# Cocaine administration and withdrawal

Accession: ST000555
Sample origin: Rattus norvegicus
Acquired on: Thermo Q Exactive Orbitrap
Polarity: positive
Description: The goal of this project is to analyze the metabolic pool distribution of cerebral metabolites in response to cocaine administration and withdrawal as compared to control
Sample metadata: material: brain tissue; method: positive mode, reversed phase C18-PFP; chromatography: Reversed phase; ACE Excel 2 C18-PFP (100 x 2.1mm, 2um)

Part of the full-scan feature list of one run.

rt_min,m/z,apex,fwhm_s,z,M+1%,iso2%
5.37,621.5,2.7e4,3,-,-,-
5.38,491.5,1.0e5,3,-,-,-
5.38,96.4,8.0e4,2,-,-,-
5.38,564.3,6.2e4,3,1,42,-
5.38,541.5,5.0e4,4,-,-,-
5.38,499.4,4.4e4,5,-,-,-
5.38,471.0,3.3e4,5,-,-,-
5.39,501.3,1.0e5,2,-,-,-
5.39,236.3,9.5e4,2,-,-,-
5.39,535.1,6.9e4,2,-,-,-
5.39,254.1,6.1e4,2,-,-,-
5.39,495.2,5.9e4,3,-,-,-
5.39,245.3,5.7e4,3,-,-,-
5.39,237.2,4.9e4,2,-,-,-
5.39,464.4,4.4e4,7,-,-,-
5.39,537.4,4.0e4,7,-,-,-
5.39,549.0,3.4e4,3,-,-,-
5.39,616.1,3.2e4,8,-,-,-
5.39,342.3,3.0e4,7,-,-,-
5.39,689.7,2.9e4,6,-,-,-
5.39,933.3,2.7e4,3,-,-,-
5.39,648.3,2.7e4,3,-,-,-
5.39,534.2,1.1e5,2,-,-,-
5.39,533.4,8.9e4,3,-,-,-
5.39,244.2,8.4e4,2,-,-,-
5.39,289.1,7.6e4,2,-,-,-
5.39,497.3,7.5e4,2,-,-,-
5.39,518.4,6.6e4,2,1,48,-
5.39,228.3,5.0e4,4,-,-,-
5.39,548.2,4.5e4,4,-,-,-
5.39,614.3,4.2e4,11,-,-,-
5.39,599.3,3.8e4,5,-,-,-
5.39,471.4,3.3e4,6,-,-,-
5.39,943.0,3.0e4,2,-,-,-
5.39,460.3,3.0e4,10,-,-,-
5.39,481.7,2.9e4,3,-,-,-
5.39,614.9,2.7e4,2,-,-,-
5.40,476.2,7.0e4,2,1,42,-
5.40,536.2,5.3e4,3,-,-,-
5.40,498.3,4.2e4,5,-,-,-
5.41,283.2,6.2e4,4,-,-,-
5.41,790.3,6.0e4,2,1,43,-
5.41,268.7,4.5e4,5,-,-,-
5.41,315.3,4.0e4,12,-,-,-
5.41,630.3,3.5e4,8,-,-,-
5.41,658.5,3.4e4,14,-,-,-
5.42,302.1,5.8e4,2,1,32,-
5.42,443.6,4.9e4,4,-,-,-
5.42,444.4,4.7e4,4,-,-,-
5.42,368.2,1.1e5,2,1,25,-
5.42,316.2,6.0e4,4,-,-,-
5.42,373.3,5.6e4,2,-,-,-
5.42,474.2,4.4e4,2,-,-,-
5.42,516.6,4.1e4,8,-,-,-
5.42,351.5,3.1e4,5,-,-,-
5.43,516.3,4.9e4,3,-,-,-
5.43,379.4,3.9e4,4,-,-,-
5.43,684.3,3.5e4,3,-,-,-
5.43,513.0,3.4e4,5,-,-,-
5.43,568.4,3.1e4,9,-,-,-
5.43,569.2,3.0e4,2,-,-,-
5.43,728.8,2.8e4,3,-,-,-
5.44,318.1,1.2e5,4,1,32,-
5.44,714.3,8.7e4,2,1,44,-
5.44,323.4,3.4e4,6,-,-,-
5.44,329.7,3.3e4,5,-,-,-
5.44,719.6,3.2e4,2,-,-,-
5.44,640.4,7.8e4,3,1,46,-
5.44,766.4,4.2e4,3,1,69,-
5.44,586.4,3.3e4,3,-,-,-
5.44,674.5,3.3e4,5,-,-,-
5.44,603.7,3.3e4,3,-,-,-
5.45,544.4,1.1e5,2,1,45,-
5.45,678.4,8.8e4,2,1,47,-
5.45,639.7,5.8e4,3,-,-,-
5.45,722.4,5.5e4,2,1,61,-
5.45,551.3,4.1e4,6,-,-,-
5.45,415.4,4.0e4,4,-,-,-
5.45,552.4,3.8e4,3,-,-,-
5.45,810.5,3.3e4,2,-,-,-
5.45,602.6,2.9e4,5,-,-,-
5.45,416.5,2.8e4,5,-,-,-
5.45,539.4,2.6e4,4,-,-,-
5.46,546.3,1.1e5,3,1,50,-
5.46,590.4,1.0e5,2,1,40,21
5.46,634.3,9.3e4,3,1,55,-
5.46,419.4,4.9e4,2,-,-,-
5.46,322.3,3.1e4,3,-,-,-
5.46,96.1,3.0e4,6,-,-,-
5.46,426.1,2.9e4,3,-,-,-
5.46,410.3,2.9e4,5,-,-,-
5.46,624.2,2.7e4,11,-,-,-
5.47,458.3,9.7e4,3,1,39,-
5.47,414.3,7.8e4,3,-,-,-
5.47,610.3,5.6e4,5,-,-,-
5.47,812.4,3.6e4,3,-,-,-
5.47,535.3,3.5e4,8,-,-,-
5.47,278.2,2.9e4,5,-,-,-
5.47,326.2,2.7e4,2,-,-,-
5.47,500.4,8.9e4,2,-,-,-
